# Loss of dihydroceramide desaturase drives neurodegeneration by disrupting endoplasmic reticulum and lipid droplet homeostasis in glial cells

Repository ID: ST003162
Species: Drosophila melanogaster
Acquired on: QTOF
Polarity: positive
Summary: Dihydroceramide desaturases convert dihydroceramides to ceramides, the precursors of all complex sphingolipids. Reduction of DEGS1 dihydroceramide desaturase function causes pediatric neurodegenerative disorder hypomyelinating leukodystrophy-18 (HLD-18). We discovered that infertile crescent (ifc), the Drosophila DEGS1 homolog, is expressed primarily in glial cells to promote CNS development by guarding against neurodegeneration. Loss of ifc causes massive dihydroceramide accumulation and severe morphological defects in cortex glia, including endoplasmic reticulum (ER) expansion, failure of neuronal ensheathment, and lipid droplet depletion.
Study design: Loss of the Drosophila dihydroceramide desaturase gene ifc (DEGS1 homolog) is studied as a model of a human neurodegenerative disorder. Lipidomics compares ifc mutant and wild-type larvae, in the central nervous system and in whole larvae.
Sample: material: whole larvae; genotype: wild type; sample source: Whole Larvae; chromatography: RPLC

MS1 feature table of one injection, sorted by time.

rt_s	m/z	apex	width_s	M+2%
121	233.175	2.1e3	3	-
121	477.194	1.5e3	4	41
121	131.053	1.5e3	7	-
121	517.363	4.6e3	5	-
121	301.199	2.3e3	3	-
121	1162.556	1.6e3	2	-
122	1016.599	2.2e3	14	-
122	279.216	2.2e3	5	-
122	1118.260	2.0e3	10	-
123	628.383	4.2e3	3	-
123	1118.058	1.7e3	25	-
123	232.137	2.6e3	2	-
123	147.111	2.0e3	8	-
123	102.052	1.8e3	2	-
124	476.226	4.1e3	4	-
124	542.247	2.5e3	3	-
124	281.099	2.2e3	4	-
124	456.834	1.6e3	22	-
124	1016.961	1.4e3	5	-
124	446.243	8.3e3	4	-
124	77.036	3.8e3	4	-
124	161.127	3.6e3	10	-
124	93.067	3.2e3	4	-
124	129.051	2.1e3	2	-
124	527.284	1.7e3	5	-
124	103.050	1.6e3	2	-
124	217.998	1.5e3	15	-
124	106.081	1.4e3	4	-
124	533.248	1.3e3	4	-
125	176.121	3.7e3	14	-
125	163.127	2.0e3	2	-
125	369.167	2.0e3	5	-
125	448.234	1.9e3	4	-
125	79.052	1.5e3	5	-
125	279.091	3.5e3	4	-
125	380.213	1.8e3	3	-
125	232.141	1.7e3	16	-
126	123.050	1.6e3	9	-
126	630.399	3.6e3	4	-
126	1118.156	1.9e3	5	-
126	87.043	1.8e3	5	-
127	196.206	2.4e3	3	-
127	114.089	2.0e3	6	-
127	132.101	1.8e3	19	-
127	1016.329	1.4e3	8	-
128	1016.779	1.7e3	7	-
128	374.290	4.2e3	4	-
128	498.363	2.9e3	5	-
128	426.307	1.6e3	4	-
129	235.190	1.4e3	5	-
129	500.379	5.1e3	5	-
129	432.233	1.6e3	5	-
130	415.212	2.9e3	5	-
130	1016.509	2.2e3	10	-
130	516.333	2.0e3	5	-
130	380.254	3.9e3	8	-
130	123.091	1.8e3	57	-
131	1016.689	2.2e3	25	-
131	398.312	1.9e3	6	-
132	434.853	2.1e3	44	-
132	225.113	2.0e3	3	-
132	498.806	1.8e3	5	-
133	274.274	6.0e3	4	-
133	357.287	1.7e3	6	-
134	1016.415	1.4e3	12	-
135	239.224	1.0e4	24	-
135	238.217	9.9e3	4	-
135	256.227	3.2e3	4	-
135	275.186	1.9e3	5	-
135	458.348	1.6e3	4	-
135	228.232	3.4e3	5	-
136	582.246	2.0e3	5	-
136	123.053	1.8e3	22	-
136	258.110	1.4e3	23	-
137	227.207	1.8e3	13	-
137	144.982	1.5e3	16	-
137	556.406	2.0e3	6	-
138	246.152	9.8e3	5	8
138	356.280	3.6e3	5	-
138	88.087	1.7e3	34	-
138	103.955	6.8e3	41	-
138	388.269	4.6e3	5	-
138	127.073	3.5e3	36	-
138	271.274	2.8e3	4	-
138	345.202	2.5e3	5	-
139	512.344	6.4e3	4	-
139	402.285	3.1e3	4	-
139	374.254	1.8e3	5	-
139	55.018	1.4e3	5	-
139	339.121	8.7e3	5	10
139	558.420	3.0e3	6	-
139	616.826	1.9e3	33	-
140	314.197	1.8e3	3	-
140	229.144	1.5e3	5	-
140	242.917	2.4e3	49	-
140	85.028	2.4e3	6	-
141	285.206	2.2e3	5	-
141	102.056	2.0e3	20	-
141	369.258	1.6e3	26	-
141	350.194	4.2e3	4	-
